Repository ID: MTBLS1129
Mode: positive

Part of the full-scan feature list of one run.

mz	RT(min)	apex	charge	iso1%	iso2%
946.495	3.78	8.6e3	-	-	-
653.356	3.78	8.6e3	-	-	-
658.920	3.78	8.2e3	-	-	-
653.212	3.78	8.1e3	-	-	-
918.890	3.78	7.7e3	-	-	-
747.210	3.78	6.6e3	-	-	-
788.752	3.78	6.4e3	3	149	-
929.469	3.78	6.0e3	-	-	-
774.392	3.78	5.3e3	3	90	-
774.564	3.78	5.3e3	-	-	-
926.074	3.78	5.2e3	-	-	-
934.007	3.78	5.1e3	-	-	-
853.858	3.78	4.8e3	-	-	-
926.278	3.78	4.6e3	-	-	-
771.897	3.78	4.2e3	-	-	-
659.061	3.78	4.1e3	-	-	-
926.472	3.78	4.0e3	-	-	-
834.428	3.78	4.0e3	1	55	-
919.091	3.78	4.0e3	-	-	-
947.100	3.78	3.9e3	-	-	-
780.550	3.78	3.8e3	1	46	-
925.875	3.78	3.8e3	-	-	-
620.268	3.78	3.7e3	3	91	-
929.876	3.78	3.7e3	-	-	-
658.493	3.78	1.0e4	-	-	-
653.503	3.78	6.1e3	-	-	-
658.347	3.78	5.2e3	-	-	-
152.061	3.78	4.7e3	-	-	-
653.639	3.78	3.3e3	-	-	-
385.145	3.79	1.6e4	1	15	-
921.276	3.79	5.8e3	-	-	-
686.567	3.79	4.1e3	-	-	-
665.134	3.79	4.1e3	-	-	-
664.935	3.79	3.9e3	-	-	-
658.155	3.79	3.3e3	-	-	-
686.773	3.80	4.3e3	-	-	-
827.849	3.80	3.5e3	-	-	-
835.446	3.80	3.3e3	3	78	-
165.045	3.82	6.2e3	-	-	-
773.710	3.82	6.0e3	-	-	-
204.174	3.82	5.7e3	-	-	-
928.251	3.82	5.3e3	-	-	-
928.449	3.82	4.6e3	-	-	-
774.054	3.82	4.4e3	-	-	-
773.544	3.82	4.3e3	3	115	-
154.004	3.82	3.6e3	-	-	-
928.652	3.82	3.5e3	-	-	-
844.653	3.83	2.0e4	-	-	-
843.852	3.83	1.2e4	-	-	-
851.842	3.83	8.4e3	-	-	-
852.043	3.83	7.8e3	-	-	-
851.637	3.83	6.6e3	-	-	-
710.033	3.83	6.4e3	-	-	-
709.868	3.83	5.0e3	3	104	-
852.241	3.83	5.0e3	-	-	-
167.013	3.83	1.4e4	-	-	-
676.797	3.83	5.7e3	2	76	-
758.568	3.84	1.2e4	-	-	-
315.179	3.84	4.0e3	-	-	-
807.632	3.84	3.7e3	-	-	-
962.122	3.84	4.2e3	3	166	-
786.977	3.84	3.3e3	-	-	-
974.761	3.84	3.3e3	3	170	-
273.955	3.85	4.9e3	-	-	-
165.069	3.86	1.4e4	-	-	-
152.061	3.86	1.0e4	-	-	-
874.453	3.86	4.3e3	-	-	-
166.075	3.86	3.8e3	-	-	-
866.868	3.86	1.9e4	-	-	-
867.069	3.86	1.7e4	-	-	-
866.667	3.86	1.5e4	1	20	-
867.270	3.86	1.0e4	-	-	-
866.465	3.86	6.8e3	1	81	-
728.884	3.86	3.6e3	-	-	-
754.509	3.86	3.2e3	-	-	-
218.977	3.87	3.8e3	-	-	-
784.579	3.87	4.2e3	-	-	-
257.975	3.88	4.3e3	-	-	-
239.966	3.88	8.8e3	1	19	-
112.978	3.89	1.5e4	-	-	-
398.760	3.89	4.8e3	-	-	-
784.580	3.90	4.3e3	-	-	-
478.327	3.90	3.5e3	-	-	-
759.570	3.91	5.9e3	-	-	-
126.995	3.91	4.3e3	-	-	-
298.045	3.93	4.0e3	-	-	-
273.955	3.94	4.2e3	-	-	-
811.813	3.94	3.3e3	-	-	-
760.581	3.95	2.1e4	-	-	-
399.768	3.95	6.9e3	2	52	-
703.566	3.95	3.5e3	1	51	-
788.615	3.96	3.9e3	-	-	-
785.588	3.96	3.3e3	-	-	-
783.561	3.97	3.5e3	-	-	-
867.239	3.98	1.4e4	-	-	-
867.437	3.98	1.2e4	-	-	-
866.836	3.98	5.4e3	-	-	-
867.839	3.98	5.1e3	-	-	-
298.040	3.98	3.6e3	-	-	-
867.037	3.98	1.1e4	-	-	-
867.639	3.98	8.8e3	-	-	-
785.577	3.99	3.3e3	-	-	-
318.878	4.01	1.3e4	-	-	-
231.908	4.01	9.7e3	-	-	-
188.917	4.01	8.8e3	-	-	-
273.955	4.01	6.9e3	-	-	-
280.096	4.01	6.1e3	-	-	-
229.140	4.01	3.3e3	-	-	-
257.975	4.02	4.3e3	-	-	-
786.597	4.03	1.0e4	-	-	-
907.452	4.03	7.5e3	-	-	-
907.698	4.03	4.3e3	-	-	-
782.562	4.03	5.4e3	-	-	-
412.777	4.03	4.1e3	-	-	-
906.949	4.03	3.3e3	-	-	-
414.335	4.04	7.4e3	1	34	-
808.581	4.05	4.1e3	-	-	-
366.138	4.06	3.6e3	-	-	-
787.604	4.09	4.5e3	-	-	-
935.729	4.10	4.9e3	-	-	-
935.468	4.10	4.5e3	-	-	-
273.951	4.10	3.4e3	-	-	-
657.232	4.10	4.9e3	-	-	-
296.116	4.13	7.7e3	-	-	-
299.109	4.13	7.2e3	-	-	-
782.558	4.14	4.5e3	1	53	-
988.712	4.14	6.3e3	-	-	-
988.525	4.16	5.7e3	-	-	-
375.235	4.17	6.3e3	-	-	-
282.907	4.17	3.3e3	-	-	-
213.145	4.20	6.5e3	-	-	-
257.979	4.20	3.9e3	-	-	-
471.182	4.21	2.1e4	1	18	-
272.933	4.21	8.2e3	-	-	-
357.137	4.21	4.9e3	-	-	-
273.955	4.21	3.7e3	-	-	-
266.170	4.22	4.3e3	-	-	-
261.110	4.23	7.0e3	-	-	-
226.182	4.23	5.1e3	-	-	-
165.046	4.24	7.0e3	-	-	-
255.945	4.25	1.2e4	-	-	-
307.180	4.25	3.6e3	-	-	-
356.072	4.26	3.8e3	-	-	-
479.143	4.27	2.8e4	1	18	104
290.073	4.27	1.2e4	1	14	45
439.161	4.28	4.7e3	-	-	-
202.216	4.29	1.2e4	-	-	-
398.341	4.29	3.7e3	-	-	-
353.228	4.31	3.4e3	-	-	-
987.989	4.31	4.3e3	-	-	-
987.745	4.31	3.6e3	-	-	-
257.975	4.34	4.0e3	-	-	-
273.955	4.34	3.5e3	-	-	-
199.185	4.35	9.2e3	-	-	-
918.314	4.35	3.8e3	-	-	-
262.236	4.35	1.3e4	-	-	-
219.899	4.36	3.2e3	-	-	-
245.135	4.40	4.2e3	-	-	-
163.073	4.40	3.7e3	-	-	-
246.151	4.41	1.2e4	-	-	-
231.907	4.41	6.8e3	-	-	-
216.098	4.41	5.6e3	-	-	-
273.951	4.41	3.6e3	-	-	-
218.974	4.42	3.4e3	-	-	-
219.896	4.42	3.4e3	-	-	-
255.945	4.43	1.3e4	-	-	-
210.186	4.43	4.4e3	-	-	-
218.977	4.43	3.2e3	-	-	-
282.903	4.45	3.8e3	-	-	-
255.942	4.46	1.2e4	-	-	-
273.955	4.47	3.9e3	-	-	-
329.159	4.47	3.5e3	-	-	-
901.828	4.48	3.6e3	-	-	-
218.151	4.50	5.8e3	-	-	-
257.979	4.51	3.6e3	-	-	-
188.919	4.51	1.4e4	-	-	-
318.879	4.51	1.2e4	-	-	-
231.909	4.51	9.9e3	-	-	-
151.034	4.51	8.6e3	-	-	-
280.096	4.51	7.6e3	-	-	-
255.945	4.53	1.6e4	-	-	-
353.142	4.53	3.3e3	-	-	-
181.121	4.54	4.2e3	-	-	-
261.107	4.54	5.4e3	-	-	-
219.899	4.55	3.2e3	-	-	-
557.219	4.56	9.3e3	1	53	-
272.936	4.57	8.5e3	-	-	-
552.265	4.57	3.3e3	-	-	-
257.975	4.58	4.0e3	-	-	-
219.896	4.58	3.4e3	-	-	-
165.046	4.59	7.1e3	-	-	-
322.237	4.59	4.4e3	-	-	-
218.974	4.60	3.3e3	-	-	-
126.989	4.60	5.3e3	-	-	-
273.955	4.60	3.8e3	-	-	-
236.999	4.61	5.4e3	-	-	-
273.951	4.61	3.6e3	-	-	-
758.568	4.61	3.9e3	-	-	-
282.907	4.61	3.7e3	-	-	-
603.533	4.62	3.7e3	-	-	-
